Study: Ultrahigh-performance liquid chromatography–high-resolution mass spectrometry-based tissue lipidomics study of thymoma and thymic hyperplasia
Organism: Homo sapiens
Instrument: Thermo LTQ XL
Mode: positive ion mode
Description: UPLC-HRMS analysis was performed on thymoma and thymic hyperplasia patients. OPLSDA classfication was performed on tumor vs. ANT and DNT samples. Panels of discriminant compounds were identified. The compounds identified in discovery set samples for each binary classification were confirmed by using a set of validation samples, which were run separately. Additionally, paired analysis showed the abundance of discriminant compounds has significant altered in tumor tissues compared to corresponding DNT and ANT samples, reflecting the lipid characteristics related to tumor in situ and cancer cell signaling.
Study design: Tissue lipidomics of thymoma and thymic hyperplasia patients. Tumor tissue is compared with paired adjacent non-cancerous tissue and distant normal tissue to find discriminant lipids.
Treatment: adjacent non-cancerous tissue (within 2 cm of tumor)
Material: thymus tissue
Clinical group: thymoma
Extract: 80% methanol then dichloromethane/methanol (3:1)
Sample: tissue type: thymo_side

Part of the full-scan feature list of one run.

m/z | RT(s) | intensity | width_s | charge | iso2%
167.154 | 271 | 3.4e3 | 30 | - | -
123.055 | 272 | 4.7e4 | 182 | - | -
824.576 | 272 | 4.0e3 | 19 | 1 | -
113.107 | 273 | 7.6e4 | 7 | - | -
111.091 | 273 | 6.0e4 | 25 | - | -
512.430 | 273 | 5.7e3 | 12 | - | -
198.673 | 273 | 5.4e3 | 13 | - | -
798.560 | 273 | 4.7e3 | 11 | 1 | -
273.493 | 274 | 5.9e3 | 18 | - | -
196.783 | 276 | 8.4e3 | 27 | - | -
802.593 | 278 | 4.3e4 | 9 | 1 | -
198.677 | 279 | 4.4e3 | 7 | - | -
678.562 | 279 | 3.5e3 | 9 | 1 | -
429.404 | 281 | 7.4e4 | 82 | - | -
670.465 | 283 | 6.4e3 | 7 | 1 | -
128.070 | 283 | 3.5e3 | 43 | - | -
112.050 | 283 | 3.3e3 | 15 | - | -
698.496 | 284 | 1.3e4 | 8 | 1 | -
670.239 | 286 | 7.3e3 | 8 | 1 | 36
698.270 | 286 | 3.3e3 | 8 | 1 | -
496.506 | 287 | 1.9e4 | 7 | 1 | -
528.497 | 289 | 1.0e4 | 9 | 1 | -
385.344 | 289 | 9.2e3 | 7 | 1 | -
516.424 | 290 | 5.8e4 | 9 | 1 | -
800.578 | 290 | 3.7e4 | 10 | 1 | 5
574.423 | 292 | 7.1e3 | 7 | 1 | -
726.526 | 292 | 4.9e3 | 10 | 1 | -
780.549 | 292 | 4.4e3 | 9 | 1 | -
113.107 | 293 | 7.5e4 | 10 | - | -
121.122 | 293 | 7.3e4 | 13 | - | -
115.122 | 293 | 6.0e4 | 9 | - | -
464.371 | 293 | 6.9e3 | 61 | - | -
416.372 | 293 | 4.4e3 | 64 | - | -
198.670 | 293 | 3.7e3 | 18 | - | -
628.585 | 295 | 9.0e3 | 8 | 1 | 15
196.789 | 295 | 4.6e3 | 8 | - | -
116.143 | 297 | 3.9e4 | 40 | - | -
548.516 | 297 | 8.5e3 | 7 | 1 | -
196.154 | 297 | 6.2e3 | 87 | - | -
826.592 | 298 | 1.1e4 | 17 | 1 | -
196.786 | 298 | 5.4e3 | 27 | - | -
115.122 | 300 | 5.6e4 | 5 | - | -
675.541 | 300 | 4.4e4 | 8 | 1 | 5
698.179 | 300 | 1.4e4 | 9 | 1 | 30
157.133 | 300 | 8.5e3 | 67 | - | -
654.564 | 301 | 6.7e3 | 8 | 1 | -
726.210 | 301 | 4.5e3 | 11 | 1 | -
547.518 | 302 | 3.0e4 | 7 | 1 | -
447.381 | 302 | 5.1e3 | 9 | - | -
652.633 | 303 | 1.8e4 | 9 | 1 | 10
686.553 | 303 | 5.0e3 | 10 | 1 | -
776.576 | 303 | 3.7e3 | 16 | 1 | -
714.211 | 305 | 2.4e4 | 11 | 1 | 30
119.089 | 305 | 3.5e3 | 52 | - | -
113.107 | 306 | 7.4e4 | 16 | - | -
115.122 | 306 | 5.8e4 | 15 | - | -
746.145 | 306 | 4.0e3 | 16 | - | -
680.580 | 307 | 1.1e4 | 11 | 1 | -
182.165 | 307 | 5.8e3 | 65 | - | -
574.531 | 307 | 3.6e3 | 11 | 1 | -
652.548 | 308 | 9.5e3 | 11 | 1 | -
526.517 | 309 | 5.3e4 | 8 | 1 | -
121.122 | 310 | 7.6e4 | 8 | - | -
701.557 | 310 | 6.4e4 | 9 | 1 | 5
626.213 | 310 | 2.3e4 | 7 | 1 | 25
141.113 | 310 | 1.4e4 | 84 | - | -
654.244 | 310 | 7.9e3 | 9 | 1 | 29
150.112 | 311 | 5.1e3 | 47 | - | -
754.535 | 313 | 4.2e3 | 9 | 1 | -
830.566 | 314 | 7.6e3 | 13 | 1 | -
109.075 | 314 | 6.6e3 | 33 | - | -
658.621 | 314 | 3.7e3 | 77 | - | -
144.101 | 315 | 1.2e4 | 85 | - | -
138.054 | 315 | 8.9e3 | 63 | - | -
678.564 | 315 | 8.8e3 | 13 | 1 | -
198.671 | 315 | 3.4e3 | 8 | - | -
246.242 | 315 | 3.3e3 | 23 | - | -
143.154 | 316 | 1.9e4 | 63 | - | -
111.091 | 321 | 5.1e4 | 32 | - | -
158.117 | 322 | 4.1e3 | 44 | - | -
726.529 | 323 | 7.6e4 | 7 | 1 | 7
102.125 | 323 | 3.9e3 | 8 | - | -
698.497 | 324 | 3.1e4 | 9 | 1 | 8
850.248 | 324 | 2.3e4 | 8 | 1 | 51
878.279 | 324 | 1.6e4 | 8 | 1 | 48
628.584 | 327 | 4.7e3 | 11 | 1 | -
804.609 | 327 | 4.5e3 | 8 | - | -
1153.717 | 327 | 4.0e3 | 9 | 1 | -
829.613 | 327 | 3.4e3 | 16 | - | -
324.216 | 329 | 3.7e4 | 83 | - | -
826.593 | 329 | 2.7e4 | 10 | 1 | 14
488.392 | 329 | 6.5e3 | 24 | - | -
196.791 | 329 | 6.3e3 | 11 | - | -
788.519 | 331 | 1.3e4 | 13 | 1 | 15
650.532 | 331 | 4.9e3 | 11 | - | -
518.913 | 331 | 4.8e3 | 15 | - | -
510.486 | 332 | 1.3e4 | 9 | 1 | -
487.037 | 332 | 1.1e4 | 10 | - | -
820.783 | 332 | 1.0e4 | 8 | 1 | -
146.165 | 332 | 9.2e3 | 11 | - | -
